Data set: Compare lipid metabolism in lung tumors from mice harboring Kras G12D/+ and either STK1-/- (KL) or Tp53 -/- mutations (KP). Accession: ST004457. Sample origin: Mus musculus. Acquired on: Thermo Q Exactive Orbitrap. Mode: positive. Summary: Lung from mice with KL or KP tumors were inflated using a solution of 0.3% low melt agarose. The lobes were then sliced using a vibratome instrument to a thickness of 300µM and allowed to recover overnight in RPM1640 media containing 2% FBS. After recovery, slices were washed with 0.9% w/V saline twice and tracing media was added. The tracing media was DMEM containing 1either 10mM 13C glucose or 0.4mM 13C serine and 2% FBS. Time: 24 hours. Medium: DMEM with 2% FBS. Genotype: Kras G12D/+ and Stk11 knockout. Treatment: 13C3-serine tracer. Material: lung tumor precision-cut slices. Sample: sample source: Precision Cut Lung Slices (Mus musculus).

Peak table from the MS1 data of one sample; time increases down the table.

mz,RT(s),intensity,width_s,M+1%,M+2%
933.852,657,6.2e5,9,-,-
920.769,657,4.0e6,10,-,-
634.480,657,3.2e6,5,41,-
1545.044,657,3.1e6,5,97,57
1594.055,657,2.8e6,3,88,52
824.580,657,2.8e6,5,49,-
870.754,657,2.4e6,18,-,-
862.552,657,2.2e6,12,35,20
928.832,657,1.7e6,40,-,-
1569.042,657,1.5e6,5,-,-
1523.030,657,1.4e6,4,79,70
1499.030,657,1.3e6,5,105,-
856.581,657,1.1e6,3,47,-
887.825,657,9.5e5,8,-,-
776.522,658,5.6e6,5,50,-
1570.056,658,4.4e6,4,87,43
819.514,658,4.3e6,5,46,-
714.505,658,4.3e6,4,45,-
690.506,658,3.5e6,13,-,-
713.510,658,2.7e6,5,-,-
753.545,658,2.4e6,6,44,-
731.520,658,2.2e6,4,35,-
834.527,658,1.3e6,10,-,-
1592.039,658,1.2e6,4,110,-
1587.083,658,9.9e5,4,72,39
775.715,658,6.7e5,7,-,-
755.521,658,6.1e5,3,66,-
952.832,658,6.0e5,9,-,-
1611.083,658,5.9e5,4,103,72
705.553,658,2.0e6,5,37,-
828.558,658,1.6e6,5,39,-
779.521,658,7.8e5,4,-,-
811.559,658,7.0e5,4,-,-
860.806,658,6.1e5,7,-,-
749.531,659,2.1e6,4,48,-
928.590,659,1.9e6,6,43,-
1666.077,659,9.0e5,3,105,-
945.606,659,7.2e5,3,-,-
872.760,659,6.9e5,10,-,-
735.499,659,6.0e5,5,-,-
800.580,659,3.3e6,5,51,-
512.503,659,9.3e5,8,35,-
914.574,659,9.2e5,6,57,-
719.569,659,8.3e5,10,-,-
911.563,659,7.3e5,9,-,-
1425.015,660,3.1e6,6,-,-
1449.015,660,1.3e6,5,-,-
1642.076,660,8.2e5,4,83,57
1501.044,660,8.1e5,12,-,-
826.537,660,7.6e5,10,-,-
931.592,660,7.1e5,4,-,-
891.534,660,1.2e6,6,51,-
873.546,661,1.4e6,5,47,-
764.524,661,1.3e6,8,-,-
1480.038,661,6.4e5,4,-,-
1426.019,661,2.8e6,6,-,-
810.527,661,2.6e6,12,-,-
1406.021,661,2.0e6,3,62,24
1458.038,661,1.4e6,3,63,-
1430.021,661,1.3e6,4,115,47
686.511,661,9.8e5,5,41,-
855.652,662,7.2e6,5,47,14
862.579,662,1.9e6,5,53,-
890.573,662,1.7e6,5,52,-
832.548,662,1.5e6,4,59,-
837.641,662,1.0e6,4,44,-
867.534,662,9.8e5,4,42,-
764.578,662,7.0e5,6,-,-
561.523,662,9.4e5,5,-,-
784.548,662,8.0e5,8,-,-
640.514,662,7.8e5,7,-,-
1456.034,662,6.9e5,4,-,-
1608.055,662,5.8e5,7,-,-
1081.698,663,4.9e6,5,57,24
696.474,663,2.3e6,4,52,17
1496.039,663,2.2e6,4,64,-
1568.062,663,1.8e6,4,85,-
1471.027,663,1.8e6,4,-,-
1592.062,663,1.2e6,4,128,-
706.538,663,7.3e5,14,-,-
1063.686,663,6.6e5,5,-,-
745.498,663,6.5e6,5,44,-
748.547,664,5.2e6,12,40,-
1463.053,664,1.9e6,3,87,41
739.526,664,1.9e6,7,-,-
636.459,664,1.3e6,5,-,-
876.576,664,1.3e6,4,55,-
826.558,664,1.3e6,5,60,-
825.647,664,1.3e6,7,45,-
731.532,664,8.6e5,8,-,-
710.474,664,8.4e5,5,50,-
618.226,664,7.1e5,5,-,-
1519.028,664,6.8e5,4,-,-
1422.999,664,6.0e5,3,-,-
772.547,665,4.7e6,6,-,-
775.548,665,2.5e6,5,45,-
1560.058,665,2.0e6,4,108,50
1468.007,665,1.8e6,4,78,-
808.546,665,1.5e6,6,62,-
637.518,665,1.5e6,9,62,-
572.431,665,1.1e6,6,47,-
1455.023,665,8.2e5,3,-,-
793.548,665,3.4e6,5,56,-
805.536,665,3.2e6,4,-,-
778.501,665,6.5e5,3,-,-
1484.040,665,6.1e5,2,-,-
1065.703,666,3.4e6,5,81,27
554.287,666,9.0e5,4,-,-
635.538,666,7.0e5,4,64,-
802.537,666,6.5e6,6,53,11
613.518,666,3.2e6,9,44,-
840.574,666,3.1e6,9,54,-
776.579,666,3.1e6,7,49,-
823.547,666,2.2e6,6,59,-
773.551,666,2.1e6,6,-,-
1424.068,666,2.0e6,4,79,34
852.575,666,2.0e6,5,45,-
709.608,666,1.6e6,5,-,-
536.277,666,1.2e6,5,-,-
649.401,666,1.2e6,5,53,-
607.508,666,9.7e5,4,-,-
810.564,666,6.2e5,3,-,-
1033.733,667,4.4e6,4,53,22
778.558,667,4.2e6,4,40,-
816.574,667,3.7e6,5,-,-
854.553,667,3.5e6,7,56,14
757.536,667,2.2e6,7,49,-
761.532,667,2.2e6,4,-,-
799.547,667,2.0e6,3,38,-
802.558,667,2.0e6,4,67,-
786.527,667,1.4e6,8,-,-
895.568,667,1.1e6,4,54,-
736.512,667,8.9e5,7,-,-
858.754,667,7.1e5,35,56,-
866.590,667,6.6e5,7,-,-
724.544,667,6.5e5,3,-,-
955.580,667,6.4e5,7,-,-
657.235,667,6.2e5,8,-,-
555.440,667,6.0e5,4,-,-
769.548,667,3.5e6,4,42,-
512.277,667,1.5e6,4,32,-
790.538,667,1.4e6,4,52,-
888.596,667,1.3e6,4,58,-
736.584,667,1.3e6,5,56,-
530.287,667,1.1e6,3,-,-
785.532,667,7.4e5,6,-,-
1595.081,667,7.3e5,4,-,-
736.547,667,6.9e5,4,-,-
1502.049,667,6.8e5,12,-,-
1032.727,667,6.3e5,3,-,-
568.303,667,6.2e5,3,-,-
662.511,667,6.2e5,8,-,-
818.580,667,6.1e5,4,-,-
732.597,667,6.0e5,3,-,-
716.521,668,5.1e6,10,50,10
1472.040,668,4.5e6,4,103,45
1229.772,668,3.7e6,5,62,33
1586.073,668,1.4e6,4,71,41
931.579,668,8.5e5,7,-,-
1546.057,668,6.3e5,5,-,-
906.597,668,5.9e5,8,-,-
544.303,668,5.9e5,5,-,-
1427.032,668,4.8e6,6,91,39
1024.678,668,2.8e6,6,69,32
659.511,668,1.3e6,6,43,-
1489.067,668,1.2e6,5,-,-
583.507,668,1.1e6,4,38,-
741.527,668,6.8e5,7,-,-
1450.083,669,3.5e6,4,71,35
1620.093,669,1.4e6,4,85,-
838.595,669,1.1e6,6,64,-
1382.022,669,8.9e5,7,124,-
1548.068,669,7.5e5,4,-,-
1405.074,669,6.7e5,3,93,-
731.520,669,8.9e5,5,-,-
800.574,669,6.9e5,10,-,-
1006.667,669,6.3e5,4,-,-
787.479,669,6.2e5,5,-,-
878.619,669,6.1e5,5,-,-
1459.140,669,5.8e5,2,-,-
679.448,670,2.4e6,5,68,18
1520.039,670,2.3e6,6,108,56
808.582,670,1.0e6,7,-,-
1512.059,670,9.9e5,6,-,-
787.488,670,8.8e5,2,-,-
1551.074,670,8.6e5,4,70,56
864.586,670,8.1e5,5,-,-
954.605,670,6.4e5,6,-,-
713.509,670,9.5e5,7,-,-
1530.069,670,7.6e5,5,-,-
708.553,671,1.4e6,6,51,-
1516.088,671,6.7e6,5,53,-
721.585,671,3.0e6,5,48,-
814.595,671,1.9e6,7,47,-
677.559,672,4.5e6,5,63,56
775.567,672,2.4e6,5,-,-
732.553,672,1.4e6,6,-,-
1612.089,672,1.1e6,9,99,48
1430.031,672,1.0e6,5,-,-
784.584,672,8.7e5,7,-,-
1511.056,672,8.6e5,11,-,-
746.532,672,7.3e5,4,-,-
698.557,672,6.4e5,6,-,-
790.594,672,5.9e5,4,-,-
796.548,673,2.9e6,7,45,-
1660.088,673,2.4e6,4,101,-
1677.116,673,6.7e5,4,87,-
774.564,673,4.7e6,7,-,-
828.574,673,8.9e5,10,-,-
847.567,673,7.1e5,5,-,-
1549.076,673,6.4e5,4,-,-
1477.047,674,6.7e6,4,86,55
662.475,674,4.5e6,6,33,-
830.554,674,4.0e6,7,41,-
765.536,674,4.0e6,14,-,-
898.776,674,2.7e6,20,-,-
1406.025,674,8.9e5,6,-,-
897.622,674,8.2e5,5,-,-
848.575,674,6.2e5,4,-,-
807.556,674,4.4e6,13,-,-
772.547,674,3.5e6,5,-,-
783.553,674,2.2e6,3,42,-
710.510,674,1.0e6,4,-,-
933.545,674,9.3e5,5,-,-
739.508,674,6.1e5,4,-,-
1636.089,675,4.4e6,5,103,51
1653.116,675,1.1e6,4,88,67
591.498,675,1.0e6,7,-,-
735.572,675,9.1e5,6,-,-
922.776,675,7.9e5,7,-,-
1457.040,676,5.0e6,4,-,-
750.504,676,3.8e6,5,42,-
1591.078,676,1.4e6,5,-,-
1750.120,676,1.4e6,4,-,-
1524.073,676,7.4e5,8,92,68
909.546,676,4.0e6,6,50,-
1774.121,676,3.2e6,4,98,50
1663.106,676,1.1e6,8,62,-
774.711,676,7.7e5,19,-,-
934.549,676,6.1e5,4,-,-
693.600,677,6.0e6,5,41,11
822.563,677,4.2e6,6,60,-
1615.078,677,1.7e6,5,105,-
1504.066,677,1.7e6,14,-,-
827.663,677,1.1e6,5,-,-
1791.148,677,1.0e6,4,98,-
899.779,677,8.1e5,27,-,-
603.293,677,6.8e5,5,-,-
859.757,677,6.4e5,5,-,-
620.566,677,4.5e6,6,47,14
809.605,677,2.9e6,5,55,-
675.589,677,2.3e6,5,49,-
1528.065,677,1.6e6,6,-,-
1592.082,677,1.6e6,5,58,-
734.568,677,1.6e6,7,-,-
583.324,677,1.4e6,4,28,-
1751.124,677,1.2e6,4,73,-
886.550,677,7.8e5,5,-,-
1506.049,678,3.1e6,4,84,-
1482.052,678,3.0e6,5,111,-
800.519,678,1.7e6,5,55,-
1662.101,678,1.4e6,9,-,-
887.825,678,7.3e5,16,-,-
1458.052,678,7.0e6,7,88,-
686.476,678,2.1e6,5,52,-
712.527,678,1.7e6,5,44,-
1556.070,678,1.3e6,4,98,-
768.545,678,7.4e5,4,-,-
1710.105,678,5.9e5,3,-,-
727.575,679,5.7e6,5,-,-
766.538,679,5.5e6,11,-,-
1435.056,679,4.8e6,10,-,-
1527.063,679,1.7e6,7,-,-
844.614,679,1.6e6,6,-,-
1470.054,679,1.3e6,4,70,-
649.400,679,1.2e6,4,49,-
1420.036,679,1.2e6,4,94,-
1396.037,679,7.5e5,3,114,-
538.519,679,7.4e5,11,-,-
1617.091,679,1.5e6,9,90,-
565.518,679,1.4e6,5,53,-
1577.080,679,1.2e6,4,91,70
837.574,679,1.0e6,7,-,-
520.508,679,9.2e5,5,-,-
805.575,679,7.6e5,5,-,-
1641.093,679,7.1e5,3,132,-
1026.693,680,2.0e6,4,50,57
845.529,680,1.2e6,4,-,-
856.594,680,1.2e6,7,-,-
873.621,680,9.1e5,6,-,-
1686.103,680,8.8e5,6,112,-
607.492,680,6.6e5,13,-,-
736.526,680,6.0e5,3,-,-
742.537,680,5.0e6,9,-,-
1422.052,680,4.7e6,5,87,38
1553.077,680,4.0e6,5,89,45
662.511,680,3.0e6,6,47,-
767.541,680,2.6e6,10,-,-
1532.070,680,1.8e6,6,95,-
1446.053,680,1.6e6,6,96,-
845.617,680,1.1e6,4,-,-
1635.082,680,6.3e5,3,-,-
1434.051,681,6.1e6,11,-,-
821.531,681,1.5e6,6,55,-
1550.085,681,1.2e6,6,89,79
820.548,681,1.1e6,4,63,-
832.567,681,8.2e5,13,-,-
1598.088,681,7.8e5,3,-,-
1467.066,681,7.1e5,4,-,-
797.530,681,3.0e6,7,-,-
776.522,681,2.6e6,6,43,-
1575.092,681,1.2e6,4,60,-
1061.808,681,7.3e5,3,70,-
857.599,681,5.9e5,2,-,-
1529.078,682,6.0e6,5,89,51
736.490,682,4.8e6,5,46,-
1588.088,682,8.7e5,5,-,-
553.389,682,7.0e5,5,-,-
1526.080,682,6.7e5,5,-,-
930.606,682,6.1e6,5,69,29
743.541,682,2.2e6,12,34,-
813.573,682,1.7e6,5,58,-
786.506,682,8.0e5,6,-,-
735.572,682,7.8e5,7,-,-
1611.082,682,7.2e5,4,-,-
1566.076,682,6.5e5,5,-,-
772.516,682,5.9e5,6,-,-
913.579,683,3.7e6,6,62,26
796.548,683,2.7e6,5,40,-
936.836,683,6.6e5,8,-,-
657.235,683,6.3e5,7,-,-
589.482,683,6.3e5,6,-,-
934.822,683,6.0e5,7,-,-
790.548,683,2.1e6,9,-,-
1394.058,683,1.8e6,4,69,-
694.479,683,1.5e6,6,30,-
736.585,683,1.5e6,5,50,-
987.522,683,1.4e6,5,60,-
764.522,683,1.3e6,4,-,-
798.534,683,1.3e6,7,-,-
932.846,683,9.0e5,12,59,-
1545.084,683,8.7e5,4,45,-
1542.073,683,7.4e5,6,120,-
808.584,683,7.3e5,4,-,-
758.568,683,6.8e5,5,-,-
982.566,684,1.2e6,4,65,-
1418.021,684,9.7e5,4,97,-
768.493,684,9.6e5,7,-,-
526.292,684,9.0e5,5,-,-
923.638,684,8.3e5,3,-,-
698.664,684,7.1e5,14,-,-
686.477,684,6.4e5,4,-,-
914.816,684,6.0e5,5,-,-
791.552,684,6.7e6,9,-,-
753.523,684,6.0e6,9,-,-
1558.082,684,1.2e6,10,103,-
1580.094,684,6.2e5,8,-,-
789.546,685,5.9e6,10,-,-
738.542,685,3.0e6,7,54,-
766.594,685,2.4e6,6,52,20
824.579,685,2.4e6,8,45,-
873.584,685,2.1e6,4,-,-
715.575,685,2.0e6,6,-,-
814.594,685,1.1e6,5,61,-
764.579,685,9.7e5,4,-,-
868.606,685,9.6e5,5,-,-
547.471,685,9.6e5,7,-,-
922.776,685,6.6e5,7,-,-
860.806,685,6.4e5,7,-,-
1567.077,685,6.2e5,5,-,-
591.534,685,6.2e6,6,41,11
745.585,685,2.0e6,6,53,-
773.553,685,8.8e5,6,-,-
714.543,685,7.4e5,7,-,-
760.584,685,7.1e5,5,-,-
614.558,685,6.6e5,4,-,-
1619.102,685,6.6e5,13,-,-
808.568,686,6.4e6,6,49,-
889.580,686,6.0e6,5,-,-
785.606,686,4.2e6,5,56,10
768.580,686,2.1e6,5,46,-
817.559,686,1.7e6,9,-,-
784.585,686,1.7e6,5,48,-
763.548,686,1.4e6,4,-,-
1472.066,686,8.9e5,7,71,-
834.525,686,8.4e5,13,-,-
540.535,686,7.0e5,8,-,-
826.535,687,3.0e6,6,47,-
825.563,687,2.9e6,4,54,-
740.517,687,2.4e6,8,-,-
752.726,687,1.2e6,17,-,-
738.659,687,9.8e5,8,-,-
790.574,687,8.9e5,4,57,-
1448.068,687,6.3e6,5,75,47
564.429,687,3.0e6,4,35,-
970.785,687,2.2e6,5,61,-
1522.084,687,1.8e6,5,95,65
516.426,687,1.4e6,4,-,-
679.565,687,8.6e5,4,-,-
534.488,687,8.3e5,5,-,-
